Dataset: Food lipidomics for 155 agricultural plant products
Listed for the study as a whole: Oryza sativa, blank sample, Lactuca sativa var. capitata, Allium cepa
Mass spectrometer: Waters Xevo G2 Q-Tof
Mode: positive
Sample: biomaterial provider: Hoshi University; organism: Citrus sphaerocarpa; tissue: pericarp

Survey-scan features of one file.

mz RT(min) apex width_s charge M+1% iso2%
601.419 2.51 2.0e3 6 1 43 -
525.393 2.54 2.0e3 8 - - -
597.455 2.55 1.5e3 6 - - -
381.277 2.56 2.3e4 20 1 26 5
364.269 2.56 2.4e3 15 - - -
471.346 2.56 2.1e3 6 - - -
623.454 2.56 1.8e3 5 - - -
638.476 2.57 8.0e3 12 1 58 -
1294.942 2.57 3.6e3 10 1 83 -
697.514 2.57 2.9e3 13 - - -
399.288 2.57 2.2e3 7 1 26 -
600.415 2.57 1.5e3 9 - - -
567.400 2.59 2.5e3 7 1 34 17
621.448 2.65 1.7e4 11 1 45 -
453.335 2.65 1.3e4 11 1 32 -
549.391 2.65 1.2e4 10 - - -
976.208 2.65 1.2e4 5 2 80 -
363.267 2.65 8.8e3 20 - - -
656.483 2.65 6.5e3 6 1 52 -
435.324 2.65 5.7e3 21 - - -
609.448 2.65 5.2e3 9 1 46 -
698.525 2.65 4.9e3 10 1 39 -
607.287 2.65 3.8e3 5 1 20 -
670.503 2.65 3.0e3 10 1 47 -
395.328 2.65 2.7e3 5 - - -
684.514 2.65 2.6e3 11 1 59 -
441.335 2.68 4.0e3 11 1 20 -
1296.951 2.68 2.2e3 11 1 45 -
643.494 2.68 2.0e3 12 1 50 -
228.197 2.72 2.5e3 2 1 22 -
699.524 2.72 1.6e3 5 - - -
700.527 2.73 1.7e3 2 - - -
575.413 2.73 1.5e3 6 1 40 -
435.321 2.75 2.9e3 3 - - -
640.489 2.75 2.9e3 9 - - -
700.542 2.75 2.1e3 3 - - -
551.405 2.77 6.0e3 7 1 30 11
658.500 2.77 1.6e3 4 1 50 -
672.516 2.77 1.5e3 5 - - -
623.462 2.77 3.0e3 9 - - -
641.484 2.78 1.6e3 4 - - -
284.295 2.80 7.6e3 3 1 29 -
382.281 2.84 4.0e3 8 1 26 -
1303.003 2.84 1.9e3 2 - - -
363.267 2.85 5.9e3 8 1 24 7
228.196 2.86 2.7e3 3 - - -
701.546 2.89 2.4e3 9 - - -
381.277 2.91 1.4e4 8 - - -
553.422 2.91 1.3e4 8 1 45 10
625.478 2.91 7.7e3 5 1 50 10
642.505 2.91 6.5e3 8 1 60 16
702.558 2.91 4.3e3 8 - - -
1303.998 2.91 2.2e3 4 - - -
688.545 2.91 2.1e3 8 1 60 -
613.476 2.91 1.8e3 5 - - -
674.527 2.92 2.4e3 8 - - -
364.270 2.92 1.6e3 5 - - -
607.467 2.92 1.6e3 6 1 31 -
601.420 2.94 6.9e3 5 1 35 7
310.311 2.94 2.0e3 4 - - -
600.414 2.95 6.8e3 4 - - -
207.103 2.97 2.4e3 3 1 10 -
600.414 3.11 7.2e3 4 - - -
601.420 3.11 5.6e3 5 1 32 -
391.282 3.12 2.9e4 5 1 31 -
149.024 3.12 1.0e4 5 1 9 -
167.035 3.12 5.2e3 6 1 10 -
279.159 3.12 4.1e3 6 - - -
209.081 3.12 1.6e3 6 - - -
436.335 3.12 1.5e3 7 1 27 -
450.357 3.14 2.5e3 5 1 23 -
395.368 3.17 1.5e3 2 - - -
371.314 3.18 2.7e3 4 1 22 9
207.102 3.21 5.5e3 3 1 15 -
856.519 3.21 3.7e3 3 1 44 12
312.326 3.26 2.8e3 3 1 22 -
383.366 3.26 1.0e4 3 1 24 -
580.454 3.26 5.4e3 3 1 46 14
585.416 3.26 2.9e3 4 1 51 -
584.416 3.28 1.6e3 2 - - -
592.454 3.29 3.4e3 3 1 47 -
395.365 3.30 4.4e3 3 1 32 12
454.424 3.30 3.6e3 3 1 36 -
592.460 3.31 3.3e3 2 - - -
597.406 3.31 1.7e3 4 1 50 -
738.494 3.31 1.6e3 2 - - -
338.340 3.35 5.4e4 4 1 26 3
676.675 3.35 3.4e3 2 - - -
321.316 3.35 1.7e3 5 1 28 -
1116.670 3.36 2.4e3 4 1 65 -
940.603 3.38 1.6e3 5 - - -
397.381 3.40 4.6e4 5 1 28 6
594.470 3.40 3.0e4 5 1 36 9
1170.906 3.40 3.2e3 5 1 73 29
1175.862 3.40 2.5e3 5 - - -
599.424 3.43 2.5e3 7 - - -
568.425 3.47 1.0e4 3 1 49 9
419.313 3.47 2.5e3 10 - - -
456.439 3.48 2.6e3 3 - - -
429.371 3.48 1.5e3 7 - - -
551.423 3.48 3.5e3 5 1 44 -
765.521 3.50 2.3e3 5 1 33 -
959.566 3.51 5.6e3 6 1 42 -
724.488 3.51 2.2e3 5 1 51 13
954.610 3.52 1.1e5 4 1 63 23
834.529 3.52 1.5e4 7 1 36 14
850.536 3.52 1.1e4 5 - - -
613.480 3.52 5.5e3 4 - - -
752.520 3.52 2.2e3 7 - - -
833.513 3.54 1.7e4 5 - - -
573.485 3.54 1.4e4 5 1 40 -
712.531 3.54 7.8e3 5 1 34 -
694.517 3.54 2.1e3 5 - - -
851.552 3.56 5.2e3 6 1 43 -
860.547 3.56 4.7e3 4 - - -
445.367 3.56 3.3e3 6 - - -
767.588 3.56 1.5e3 5 1 52 -
781.542 3.60 5.8e3 4 - - -
778.533 3.61 1.7e5 7 1 51 -
836.586 3.61 1.5e3 7 - - -
736.488 3.62 1.1e4 4 1 45 15
700.529 3.62 2.1e3 4 - - -
930.620 3.62 1.8e3 3 1 85 21
740.518 3.64 7.5e3 9 1 40 11
762.528 3.64 2.0e3 4 - - -
732.558 3.66 3.2e4 6 1 51 -
766.536 3.66 5.9e3 7 1 75 -
848.548 3.66 1.6e3 6 - - -
570.506 3.68 7.2e3 5 1 40 -
1094.680 3.68 3.1e3 4 - - -
754.534 3.70 1.9e4 10 1 47 13
852.556 3.70 1.7e4 7 - - -
575.501 3.70 1.5e4 7 1 38 -
727.506 3.70 1.8e3 7 - - -
429.371 3.74 6.3e4 6 - - -
714.548 3.76 5.6e4 6 1 46 -
696.539 3.76 2.9e4 6 1 42 10
833.584 3.76 9.8e3 6 - - -
1567.084 3.76 4.6e3 8 - - -
534.486 3.76 3.2e3 6 - - -
792.559 3.80 1.8e5 6 1 52 -
614.485 3.80 1.5e4 6 1 21 -
427.376 3.80 5.2e3 10 - - -
335.252 3.80 2.2e3 9 - - -
780.550 3.83 2.5e5 8 1 51 -
738.505 3.83 3.7e4 9 1 44 -
742.535 3.83 1.9e4 10 1 45 -
702.501 3.83 4.7e3 13 - - -
838.604 3.83 2.5e3 6 - - -
573.488 3.83 2.3e3 12 1 23 -
932.627 3.86 3.7e4 8 - - -
730.537 3.86 5.6e3 11 - - -
728.519 3.86 3.8e3 17 - - -
700.484 3.86 3.2e3 9 - - -
768.551 3.90 1.5e4 9 1 48 14
958.643 3.93 2.6e4 7 - - -
854.649 3.93 2.1e3 18 - - -
819.614 3.93 2.0e3 17 - - -
551.501 3.95 1.1e4 7 1 38 -
814.605 3.95 4.3e3 13 - - -
1480.052 3.95 2.1e3 13 - - -
796.597 3.95 1.6e3 15 - - -
756.550 3.98 4.0e5 7 1 47 13
714.503 3.98 8.9e4 7 1 47 12
794.571 3.98 2.3e4 7 1 55 -
1470.052 3.98 6.6e3 6 - - -
1513.113 3.98 2.4e3 7 - - -
782.566 4.02 2.5e5 9 1 47 15
744.551 4.02 1.8e4 9 1 44 -
702.502 4.02 4.4e3 9 1 38 -
577.514 4.02 4.3e3 11 1 48 -
704.515 4.02 3.8e3 11 - - -
766.554 4.02 3.1e3 9 - - -
1497.083 4.02 2.3e3 6 - - -
1456.028 4.02 1.8e3 11 - - -
1498.062 4.02 1.6e3 6 - - -
1123.719 4.02 1.6e3 6 - - -
741.524 4.05 2.8e4 8 - - -
934.651 4.05 4.6e3 12 - - -
844.658 4.08 1.5e3 11 1 63 -
732.552 4.11 1.8e4 11 1 51 11
809.626 4.11 3.2e3 9 1 49 -
827.645 4.14 2.3e3 9 - - -
770.567 4.17 4.9e4 10 1 49 -
728.522 4.17 7.1e3 10 1 51 -
817.625 4.17 2.2e3 12 - - -
758.567 4.21 4.6e5 10 1 47 13
716.520 4.21 1.8e5 8 1 45 13
796.591 4.21 4.5e4 6 1 46 -
960.661 4.21 1.4e4 8 1 53 16
1476.093 4.21 4.8e3 8 - - -
1516.135 4.21 3.9e3 8 - - -
575.501 4.21 3.4e3 10 - - -
618.515 4.21 2.5e3 10 - - -
1459.055 4.24 2.6e3 6 - - -
1543.147 4.24 1.5e3 10 - - -
784.583 4.27 1.4e5 14 1 52 -
742.536 4.27 3.9e4 10 1 46 -
787.589 4.27 3.9e3 16 - - -
630.508 4.30 3.5e4 6 - - -
